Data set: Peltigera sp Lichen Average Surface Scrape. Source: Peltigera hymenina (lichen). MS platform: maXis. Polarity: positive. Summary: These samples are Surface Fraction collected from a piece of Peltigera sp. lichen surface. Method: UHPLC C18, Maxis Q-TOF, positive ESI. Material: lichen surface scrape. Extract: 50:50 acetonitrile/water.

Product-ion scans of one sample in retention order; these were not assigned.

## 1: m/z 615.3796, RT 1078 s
159.1189;18  214.7906;10  233.2294;9  310.8351;10  338.3580;10  362.9189;9  507.6707;9  577.8897;9  613.4578;13  615.3850;100

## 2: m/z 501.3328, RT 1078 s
177.1259;11  226.9540;14  351.1926;9  364.1560;11  437.2546;9  461.2685;15  466.8123;9  499.3885;12  499.4348;12  501.3396;100

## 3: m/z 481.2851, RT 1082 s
137.0517;6  272.8008;5  333.2868;6  355.2216;22  356.2244;6  441.3037;6  461.4323;17  462.4299;6  479.4400;40  481.2922;100

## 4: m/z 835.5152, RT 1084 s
173.0757;100  174.0806;9  176.1277;14  226.9542;12  338.9532;8  341.3245;10  349.2073;9  481.2930;12  770.8339;9  832.7484;9

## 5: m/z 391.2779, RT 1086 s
77.0133;35  125.1341;32  236.1618;51  267.1787;30  293.2327;35  315.2888;30  330.2634;31  375.3069;60  389.2611;33  391.2794;100

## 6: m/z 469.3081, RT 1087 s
135.1176;10  199.1133;9  231.1298;9  255.2137;10  265.9527;9  319.1242;9  427.4355;9  467.2918;27  467.7970;17  469.3102;100

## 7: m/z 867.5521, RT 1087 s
187.9394;10  436.3391;100  437.3405;41  438.2222;11  438.3445;17  452.3213;14  455.3111;17  533.2493;11  865.5000;12  867.5645;49

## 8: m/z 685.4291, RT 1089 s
353.2654;100  354.2692;17  355.2696;4  685.4338;28

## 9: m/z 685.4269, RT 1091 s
217.1011;10  277.2144;9  313.2698;7  325.2101;17  353.2679;54  354.2689;18  355.1656;13  355.2615;8  436.3326;14  685.4346;100

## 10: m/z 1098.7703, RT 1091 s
436.3389;100  437.3424;29  438.3425;7  461.2179;5  481.2806;5  627.3824;5  685.4381;37  686.4357;17  687.4297;5  1096.6318;5

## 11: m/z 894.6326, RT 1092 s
355.2225;9  356.2308;7  436.3394;35  437.3434;14  478.4242;8  481.2932;100  481.3516;11  482.2936;33  891.5173;9  892.5009;7

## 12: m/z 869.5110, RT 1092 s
436.3369;100  437.2488;8  437.3446;25  455.2591;17  455.2999;13  457.2848;9  533.2531;9  593.2748;13  683.3884;13  867.5457;12

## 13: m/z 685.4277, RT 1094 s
236.1588;4  276.1974;4  313.2825;5  353.2648;3  391.2369;4  476.8710;4  581.3713;3  641.4794;4  683.4421;12  685.4359;100

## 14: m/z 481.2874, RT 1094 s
93.1106;10  321.3223;15  421.3560;26  423.3785;9  461.4248;42  462.4262;15  478.4055;14  479.3492;14  479.4392;100  481.2918;57

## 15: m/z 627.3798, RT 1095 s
325.2103;20  465.2271;5  466.2429;5  493.2592;8  494.2637;8  504.2420;6  538.2577;9  566.2504;6  625.2601;21  627.3859;100

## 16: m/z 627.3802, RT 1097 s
325.2076;20  340.3544;18  451.2188;16  503.2483;14  538.2579;37  565.2403;24  566.2515;15  625.2641;80  625.4617;14  627.3864;100

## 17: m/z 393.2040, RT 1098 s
155.0126;6  199.1165;6  267.1772;6  268.7268;7  287.1975;6  325.2138;11  331.0091;7  375.3046;11  391.3392;8  393.2067;100

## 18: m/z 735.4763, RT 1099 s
173.0802;5  181.0567;5  236.1453;10  301.1338;7  474.3772;10  521.3301;6  596.3146;6  665.4683;6  731.4813;6  735.4858;100

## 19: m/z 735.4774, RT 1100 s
226.9501;16  236.1517;14  325.2089;13  455.3039;9  474.3735;17  475.3879;12  619.3731;8  709.7375;9  732.4851;12  735.4845;100

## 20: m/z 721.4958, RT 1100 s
158.9639;11  217.1060;10  290.7336;9  325.1048;8  495.2761;12  677.5486;8  685.4225;29  686.4534;9  719.4653;8  721.5024;100

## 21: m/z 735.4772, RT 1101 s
217.0976;10  226.9576;8  474.3737;7  475.3717;8  498.3735;7  501.2407;8  599.5129;8  733.5237;7  733.5636;9  735.4860;100

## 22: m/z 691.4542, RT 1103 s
173.0717;11  294.9355;12  328.6516;14  336.3055;11  458.9564;11  595.3514;11  687.4435;15  689.4486;19  689.5012;21  691.4536;100

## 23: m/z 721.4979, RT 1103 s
144.0998;10  158.9649;11  685.4267;20  686.4380;15  687.4547;13  718.4788;10  719.1960;12  719.4546;12  719.6397;18  721.5024;100

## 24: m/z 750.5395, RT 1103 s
163.1579;9  329.2401;9  373.3459;8  393.2867;8  495.2914;9  496.3634;9  709.3755;11  734.6025;11  749.0194;9  750.5470;100

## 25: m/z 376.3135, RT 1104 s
76.8945;5  157.1057;5  158.1030;5  160.1392;7  225.1773;6  227.1387;6  252.2430;7  337.1751;7  367.3825;5  376.3177;100

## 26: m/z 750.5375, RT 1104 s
191.0793;7  297.0897;8  311.9120;9  376.3096;8  412.8592;6  495.2849;12  735.5913;8  747.5076;8  748.5629;7  750.5441;100

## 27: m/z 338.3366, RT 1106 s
111.0742;9  111.1141;10  167.1974;9  229.0439;10  303.2993;13  319.2969;14  321.3154;20  322.3112;11  329.1218;9  338.3414;100

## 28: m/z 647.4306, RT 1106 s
72.0414;8  184.0780;9  226.9530;16  365.2270;9  376.3179;11  463.9429;9  510.1929;9  626.9493;8  645.3738;9  647.4371;100

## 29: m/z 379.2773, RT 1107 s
134.8312;3  174.9417;3  203.9538;3  311.9374;3  342.6509;3  376.3190;36  377.1798;4  377.2467;4  377.3238;31  379.2820;100

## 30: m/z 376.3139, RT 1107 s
130.0782;4  173.9927;3  205.1295;3  235.1438;3  271.0586;3  281.2020;3  286.0893;4  337.1869;3  339.2147;3  376.3181;100

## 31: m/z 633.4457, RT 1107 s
147.0807;5  173.0761;7  226.9456;10  362.9140;5  486.3898;5  532.6805;5  568.4492;6  574.1008;6  631.5066;11  633.4550;100

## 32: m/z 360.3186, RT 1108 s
90.9778;7  121.1039;5  156.9990;6  158.9621;9  221.9191;6  226.9482;15  266.2498;6  341.2924;5  358.3659;5  360.3218;100

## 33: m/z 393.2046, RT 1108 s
123.1185;6  124.0545;6  303.2697;5  346.6893;6  367.3068;5  367.4060;6  375.2947;7  391.2142;5  391.2818;8  393.2079;100

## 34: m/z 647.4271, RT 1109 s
196.9932;4  217.1022;6  229.1464;5  277.2155;5  312.3274;4  326.1316;4  361.3234;5  365.2004;4  645.4604;5  647.4347;100

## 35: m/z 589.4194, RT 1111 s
217.1051;100  226.9461;63  271.2319;53  429.9166;55  451.3396;57  523.3624;53  526.7657;48  573.5325;44  587.3608;59  587.4171;86

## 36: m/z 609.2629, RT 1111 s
486.2417;9  515.2341;11  521.2236;9  522.2589;9  531.2393;11  549.2549;9  550.2515;8  559.2311;20  607.3632;12  609.2676;100

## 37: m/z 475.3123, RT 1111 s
121.0842;12  125.1053;9  217.1066;14  419.2134;11  437.3349;12  460.3232;9  461.4301;21  472.3268;12  473.3542;18  475.3163;100

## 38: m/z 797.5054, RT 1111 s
226.9475;16  335.2766;11  360.3244;27  456.3162;37  519.2955;47  520.2866;15  521.2941;12  794.5855;12  795.5837;11  797.5120;100

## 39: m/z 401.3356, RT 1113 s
109.0645;16  135.1200;12  192.0078;11  253.1908;11  261.2233;10  383.3289;24  384.3359;18  399.2099;78  399.3115;11  401.3400;100

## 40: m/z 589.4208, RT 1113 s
136.1120;10  173.0779;22  293.1442;9  313.3234;10  411.3443;13  417.2754;12  523.3830;12  587.3868;13  587.5594;25  589.4260;100

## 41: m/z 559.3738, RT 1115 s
195.8744;8  253.9498;9  321.2613;10  369.3271;9  400.7524;10  421.0528;8  493.1104;8  501.3387;9  540.9617;9  559.3815;100

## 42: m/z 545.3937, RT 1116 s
178.1572;7  179.0643;8  191.1844;7  217.1944;8  288.1224;7  323.2514;7  507.3700;13  508.3934;11  543.3627;12  545.3985;100

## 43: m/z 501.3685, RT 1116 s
71.0431;7  226.9508;20  227.9456;8  331.2263;7  351.1728;6  351.2325;6  394.2485;6  489.3344;7  499.4865;6  501.3729;100

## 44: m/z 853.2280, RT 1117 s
217.0970;8  313.2063;6  362.9281;6  493.3213;5  506.3948;5  508.3810;5  523.3819;7  532.8573;5  851.5479;5  853.2371;100

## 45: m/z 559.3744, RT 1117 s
219.1665;5  223.0732;5  273.1455;5  415.1222;5  427.2166;4  429.2306;5  542.3546;5  557.1374;5  557.3450;6  559.3799;100

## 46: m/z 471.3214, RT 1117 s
173.0847;11  215.0899;10  320.9572;12  405.0580;11  419.3667;13  427.2794;11  427.7227;10  468.3141;11  469.3077;27  471.3239;100

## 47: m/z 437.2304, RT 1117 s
101.0811;10  191.1753;18  217.1902;12  301.2961;19  319.2942;10  338.9493;10  371.1596;15  384.4529;10  429.2966;10  437.2327;100

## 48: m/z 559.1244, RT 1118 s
217.1055;1  471.9511;1  478.3781;1  491.2882;1  491.3269;1  501.3793;1  555.8375;1  557.4163;1  557.4580;1  559.1319;100

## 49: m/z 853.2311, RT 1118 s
138.1375;5  223.0502;5  226.9492;7  344.1628;7  442.2611;5  523.3754;7  593.8922;5  851.5865;5  851.6574;6  853.2401;100

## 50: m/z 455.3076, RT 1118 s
109.1091;18  131.0059;15  149.1297;16  173.0757;15  253.1053;15  284.2170;15  438.4020;23  452.3231;32  453.3124;16  455.3103;100

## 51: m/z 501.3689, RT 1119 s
188.1007;13  226.9480;37  294.9404;14  362.9268;13  404.9633;10  437.2313;10  480.0846;10  497.8114;10  499.3664;16  501.3696;100

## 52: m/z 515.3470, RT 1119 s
228.9506;55  341.0314;51  397.3096;51  451.3105;100  455.3094;55  474.3063;51  477.2845;56  477.5063;51  495.3764;54  511.8051;54

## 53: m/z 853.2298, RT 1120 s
199.1646;65  221.2382;62  226.9547;100  261.1856;72  292.9373;62  330.3080;73  481.1548;62  567.4370;72  625.3273;65  788.4550;62

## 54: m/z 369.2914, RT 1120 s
151.0295;49  177.1548;52  278.7247;56  285.0067;59  308.2018;52  355.0713;100  358.0479;53  367.0102;50  367.1243;74  367.2796;50

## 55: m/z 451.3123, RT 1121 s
173.0782;2  293.9151;2  354.0772;2  388.9160;2  393.8538;2  409.6953;2  437.2401;2  449.2932;3  449.3524;4  451.3168;100

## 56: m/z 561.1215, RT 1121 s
256.2007;5  465.2943;5  493.1418;6  513.3718;6  532.3585;6  558.2872;7  558.3394;5  559.1286;100  559.3813;92  561.1285;35

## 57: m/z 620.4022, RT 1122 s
109.1070;17  203.1727;16  217.1079;26  351.1545;14  395.2612;15  451.3267;24  617.4161;22  617.9070;16  618.5794;15  620.4107;100

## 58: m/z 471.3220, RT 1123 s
159.1107;41  175.1022;37  260.9310;37  380.2162;37  405.3043;56  425.3443;70  433.0136;41  437.3921;43  469.2769;44  469.3343;100

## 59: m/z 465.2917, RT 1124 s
226.9530;10  274.1972;9  427.3557;13  429.2755;34  430.2849;10  447.2843;100  448.2892;29  449.2927;10  463.2754;16  465.2979;68

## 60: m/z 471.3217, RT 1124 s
213.1338;11  265.9568;14  283.1614;9  358.9745;9  448.6764;10  452.4153;12  468.2923;12  469.3242;13  469.3724;10  471.3281;100

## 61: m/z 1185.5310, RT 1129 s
592.2633;6  593.2754;100  594.2798;62  595.2841;21

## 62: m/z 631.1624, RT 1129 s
117.8342;10  158.9627;11  215.1783;11  226.9516;12  362.9227;20  598.3924;12  598.8931;16  628.4107;13  629.5480;12  631.1705;100

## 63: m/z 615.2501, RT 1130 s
217.1032;4  510.1947;9  511.2057;6  537.2261;4  539.2416;100  539.3266;4  540.2435;47  541.2444;16  583.2402;9  615.2560;46

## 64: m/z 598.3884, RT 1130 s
461.2218;4  534.2612;6  535.2562;13  594.2756;12  595.2798;100  596.2807;34  598.3940;37

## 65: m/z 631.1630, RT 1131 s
163.9270;8  226.9475;16  362.9230;16  390.2438;9  598.4007;27  599.4081;8  629.1851;9  629.4148;9  629.4771;10  631.1674;100

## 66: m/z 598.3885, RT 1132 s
217.0215;9  226.9439;17  430.9244;10  465.2213;12  535.2644;10  594.2737;11  595.2791;100  596.2786;32  596.4283;13  598.3945;97

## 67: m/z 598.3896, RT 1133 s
136.1087;10  339.2314;17  371.1922;10  397.2339;10  429.2853;10  514.4542;9  594.2808;13  595.2823;43  596.2873;16  598.3973;100

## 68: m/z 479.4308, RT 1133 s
321.3261;13  322.3277;21  421.3617;19  441.2811;13  461.4289;39  462.4231;26  463.4237;17  477.2825;13  477.3733;12  479.4371;100

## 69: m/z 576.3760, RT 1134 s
173.0718;8  217.0974;8  243.1001;7  362.9250;6  498.9037;6  525.4230;6  540.3458;6  558.0277;8  573.3983;8  576.3828;100

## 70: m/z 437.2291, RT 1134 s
211.1561;10  281.8692;11  301.1378;12  357.3622;13  367.2864;11  368.2849;11  371.1650;14  434.3217;12  435.3382;11  437.2339;100

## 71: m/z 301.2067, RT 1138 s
115.9041;5  135.0761;6  207.0006;5  217.9959;6  219.1553;5  245.0843;5  254.1656;6  257.0678;6  284.1901;6  301.2111;100

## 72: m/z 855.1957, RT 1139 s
217.0997;26  221.1665;23  408.2972;39  427.2795;26  455.2529;65  467.3098;28  851.5096;80  852.5129;56  853.5366;28  855.2084;100

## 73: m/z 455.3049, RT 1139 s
95.0858;11  189.0271;10  203.1839;10  224.1214;10  237.1172;12  251.2453;13  308.2882;10  320.9297;10  452.2863;12  455.3105;100

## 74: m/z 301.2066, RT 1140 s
137.8384;2  160.1446;2  179.1419;2  220.9982;1  265.3058;1  283.1717;2  296.7990;1  298.1859;2  299.1605;2  301.2103;100

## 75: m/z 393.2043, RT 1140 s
174.9839;7  199.0035;5  313.1627;4  314.2654;4  328.2344;4  331.1750;9  349.1783;4  379.7005;4  391.3182;4  393.2096;100

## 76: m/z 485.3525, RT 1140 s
120.0593;8  231.1001;8  271.1406;8  303.2388;8  325.3129;9  353.1681;8  441.3036;8  482.3807;8  483.2942;9  485.3563;100

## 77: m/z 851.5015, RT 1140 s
169.1232;8  221.1745;13  408.3111;16  455.2626;14  463.2812;100  464.2870;34  465.2846;12  587.3546;8  791.5037;10  851.5125;47

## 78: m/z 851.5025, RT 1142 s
221.1743;5  355.2203;5  408.3069;8  419.2390;4  455.2585;5  456.2630;5  463.2824;100  464.2868;34  465.2884;9  683.3875;8

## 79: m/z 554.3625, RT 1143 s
111.1145;6  111.1438;6  173.0765;12  261.1311;7  301.2118;100  302.2178;14  385.2168;8  493.4041;7  539.4235;9  554.3698;95

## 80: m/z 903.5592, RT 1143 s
217.1006;6  226.9502;16  355.2211;11  463.2813;100  464.2859;33  465.2846;6  485.3523;6  599.2951;6  899.5706;7  903.5612;10

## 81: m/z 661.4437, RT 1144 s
73.0929;6  135.1182;6  217.1037;100  218.1089;18  219.1069;6  363.1846;6  659.2011;6  659.4656;8  659.4843;8  661.4481;39

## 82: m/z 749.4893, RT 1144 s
217.1067;92  291.1450;81  301.2067;100  313.2683;69  367.3041;72  437.3455;78  472.0996;71  546.3099;76  578.3729;69  747.5545;81

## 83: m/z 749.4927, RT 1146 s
120.1307;11  135.8888;10  217.1062;9  301.2098;14  357.1725;9  365.2143;9  490.2625;10  709.3731;16  747.6194;10  749.4996;100

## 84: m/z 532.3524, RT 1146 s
250.1762;13  463.2814;22  464.3171;16  491.3115;14  494.7989;11  505.2892;11  516.2373;12  529.3507;20  529.4546;12  532.3532;100

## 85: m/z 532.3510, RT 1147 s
257.2748;7  393.2891;10  465.3121;9  478.9024;7  515.2413;10  516.2416;6  521.3657;7  529.3600;12  530.4254;9  532.3571;100

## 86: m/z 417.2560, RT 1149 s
129.9918;9  173.1114;8  294.2836;9  349.1839;24  350.1740;14  357.2420;9  357.2977;8  374.3127;8  415.1880;19  417.2611;100

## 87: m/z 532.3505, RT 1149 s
158.9647;86  266.9646;38  301.1485;43  362.9405;55  473.2953;62  515.2485;79  521.8665;40  529.3566;68  529.3867;56  530.3821;100

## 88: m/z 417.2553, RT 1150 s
129.9896;7  329.2409;4  349.1814;10  350.1945;7  371.1696;5  414.3163;5  415.1800;12  415.2736;6  415.3792;7  417.2614;100

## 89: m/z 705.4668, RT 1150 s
158.9641;9  173.0748;11  217.1066;11  226.9517;12  430.9209;17  498.9060;12  701.4323;9  703.4813;9  703.5719;12  705.4741;100

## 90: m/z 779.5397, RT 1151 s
184.0745;13  217.1013;14  328.2197;8  383.2454;8  430.8997;8  571.7373;8  775.5681;9  777.5243;16  777.5951;9  779.5480;100

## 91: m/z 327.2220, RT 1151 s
143.0247;3  190.8981;2  240.8219;2  261.1279;15  281.2452;3  283.1979;3  307.2270;2  325.1609;3  325.6574;2  327.2266;100

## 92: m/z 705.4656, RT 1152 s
226.9517;10  430.9076;12  431.9292;10  615.3865;8  687.5073;9  702.4716;11  703.2167;10  703.4815;12  703.5542;9  705.4760;100

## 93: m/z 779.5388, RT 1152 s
131.0356;10  217.1027;15  261.1497;10  327.2213;22  357.1512;13  463.2488;10  574.4698;10  610.3607;15  775.5266;11  779.5474;100

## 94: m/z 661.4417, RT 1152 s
119.1254;11  173.0743;17  215.1374;10  217.0995;18  261.1271;10  327.2256;14  405.2101;10  658.4181;10  659.4670;25  661.4485;100

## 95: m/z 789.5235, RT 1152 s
153.0638;94  217.1026;100  339.2869;89  373.2894;77  411.2923;91  431.2924;74  613.4988;83  785.5961;71  787.5694;99  787.6765;90

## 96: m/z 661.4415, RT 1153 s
173.0805;8  217.0968;9  217.1651;7  261.1281;10  338.2069;7  658.3967;7  658.4835;8  658.7287;7  659.4599;13  661.4493;100

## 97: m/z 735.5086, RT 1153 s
209.1153;47  217.1038;79  236.1497;48  327.2212;100  474.3699;50  498.3768;53  731.5388;48  733.4253;81  733.4781;48  733.5622;72

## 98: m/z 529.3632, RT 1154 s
217.1534;12  425.0239;13  463.2039;24  508.4798;15  512.4294;13  526.2941;13  527.3405;20  527.3691;32  527.4337;13  529.3668;100

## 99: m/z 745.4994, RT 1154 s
226.9537;8  327.2295;13  328.2445;6  357.1453;7  385.2358;7  445.2752;6  709.3734;6  742.6209;6  743.4933;8  745.5060;100

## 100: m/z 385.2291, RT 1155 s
90.9644;12  133.0893;8  265.2080;10  297.9206;9  327.2219;9  344.2289;9  369.2238;11  383.2757;13  383.3100;20  385.2322;100

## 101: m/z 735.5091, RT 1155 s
217.1015;11  226.9472;11  236.1404;9  293.1339;10  327.2225;15  463.2037;12  474.3767;12  599.1694;9  733.4785;10  735.5199;100

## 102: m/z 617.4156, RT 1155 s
173.0735;18  464.2125;11  539.2445;35  540.2454;14  540.2838;12  548.4659;14  615.2628;24  615.3825;15  615.4894;18  617.4227;100

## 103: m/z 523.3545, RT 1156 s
238.2863;6  250.2511;15  261.1335;7  385.2387;7  456.3090;6  490.4638;7  508.4642;17  521.3430;8  521.4637;9  523.3589;100

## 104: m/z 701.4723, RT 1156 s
173.0764;7  217.1036;10  226.9488;15  328.2388;7  358.1634;8  381.0623;6  430.9159;12  452.3211;6  615.3760;6  701.4811;100

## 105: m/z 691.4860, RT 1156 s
173.0772;18  182.8528;6  217.0997;7  337.2704;7  353.2422;6  410.2713;7  687.4162;8  688.4185;7  689.4932;20  691.4935;100

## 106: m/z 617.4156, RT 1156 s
173.0810;14  217.1059;8  222.0761;7  230.9303;10  539.2433;14  548.4664;11  615.3903;8  615.4727;8  615.5630;8  617.4219;100

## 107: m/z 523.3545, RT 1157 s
173.0788;45  250.2495;45  261.1275;56  283.1140;50  490.4599;47  508.4753;100  509.4838;55  521.3243;63  521.3922;42  521.4654;39

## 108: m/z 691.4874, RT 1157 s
327.2215;8  341.2043;6  351.2289;6  539.4724;6  542.3883;6  557.1400;6  657.4165;10  687.4506;8  689.4999;21  691.4926;100

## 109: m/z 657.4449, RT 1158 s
109.0966;22  173.0738;32  195.1676;22  217.1038;100  218.1106;34  226.9543;42  262.1378;23  267.1725;24  440.9475;26  541.8002;21

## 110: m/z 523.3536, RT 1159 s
226.9576;5  261.1332;5  488.3270;5  488.8246;6  490.4517;6  508.4691;10  520.3224;5  521.3563;8  521.4146;4  523.3563;100

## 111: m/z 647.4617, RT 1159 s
217.1047;17  226.9514;10  294.1873;7  296.1158;6  394.1884;6  577.4895;7  640.3948;6  644.5073;13  644.5836;6  647.4656;100

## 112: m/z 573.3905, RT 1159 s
163.0308;7  415.2481;10  437.0972;8  437.1831;14  441.2976;7  485.3335;8  557.6837;9  560.2766;8  570.3660;9  573.3953;100

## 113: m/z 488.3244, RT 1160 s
123.1181;9  129.9824;9  226.9456;9  391.2538;9  422.9614;9  485.3502;26  485.7956;9  485.9929;9  486.3430;14  488.3308;100

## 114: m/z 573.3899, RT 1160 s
173.0829;7  230.0292;6  481.3570;8  526.3804;7  527.3855;7  570.4064;8  570.6982;8  571.3050;9  571.3785;9  573.3920;100

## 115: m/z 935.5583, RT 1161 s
226.9505;23  320.8574;8  430.9050;14  465.3255;12  491.3206;9  657.3396;10  658.3391;14  681.3625;9  933.5075;9  935.5703;100

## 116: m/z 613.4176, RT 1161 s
158.9045;9  163.0510;9  173.0781;15  270.9689;11  337.0830;9  465.2968;8  477.3198;16  610.4763;11  611.4142;11  613.4263;100

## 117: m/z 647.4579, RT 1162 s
203.0446;17  217.1062;37  298.9724;13  447.8996;13  477.3485;13  581.3794;26  583.3975;15  603.3613;17  644.4093;14  647.4662;100

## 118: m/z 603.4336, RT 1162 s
129.9880;50  173.0779;100  227.9452;48  235.1502;43  265.9591;69  400.9151;42  401.9403;43  526.1984;43  600.4345;58  601.4705;43
